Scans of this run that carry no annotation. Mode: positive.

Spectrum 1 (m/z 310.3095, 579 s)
51.9199/0.03
65.0856/0.04
140.9595/0.05
142.9547/0.10
206.9662/0.05
244.9788/0.06
245.9823/0.06
246.9778/0.32
277.7327/0.05
299.3637/0.04
310.3083/1.00

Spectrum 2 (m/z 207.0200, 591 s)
115.9642/1.00
116.9722/0.05
133.9748/0.24
156.9911/0.05
165.9916/0.05
184.0018/0.11

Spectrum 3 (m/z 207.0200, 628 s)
115.9641/1.00
116.9720/0.03
133.9747/0.19
184.0014/0.11

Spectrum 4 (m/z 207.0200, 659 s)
115.9641/1.00
116.9721/0.05
133.9747/0.22
156.9907/0.03
165.9909/0.08
184.0016/0.10

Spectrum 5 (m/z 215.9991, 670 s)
71.0455/0.06
87.9770/1.00
121.1335/0.05
164.8591/0.05
173.9887/0.52

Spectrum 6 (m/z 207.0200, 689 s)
115.9642/1.00
116.9719/0.06
133.9747/0.21
165.9913/0.08
184.0020/0.10

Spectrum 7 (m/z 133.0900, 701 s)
59.9306/0.04
64.9277/0.31
89.0021/1.00
89.0599/0.44
90.0007/0.15
98.0073/0.33
99.0058/0.05
101.0109/0.03
117.9596/0.20
118.9671/0.04
123.9644/0.25

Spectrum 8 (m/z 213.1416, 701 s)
63.0304/0.05
85.9479/0.06
115.9124/0.06
121.0118/0.05
129.0481/0.27
145.0430/0.28
172.0098/0.06
195.1321/0.11
197.1106/0.06
213.1418/1.00

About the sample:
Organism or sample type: Mus musculus
Mass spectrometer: Q Exactive
Study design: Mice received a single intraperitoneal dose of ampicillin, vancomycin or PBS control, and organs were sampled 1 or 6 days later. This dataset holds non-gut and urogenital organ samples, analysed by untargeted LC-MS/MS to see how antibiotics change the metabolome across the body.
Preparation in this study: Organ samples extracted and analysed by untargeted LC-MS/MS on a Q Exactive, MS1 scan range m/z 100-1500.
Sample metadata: sex: female; material: blood
Project: ABX 3D Mouse Plates 22-28
Repository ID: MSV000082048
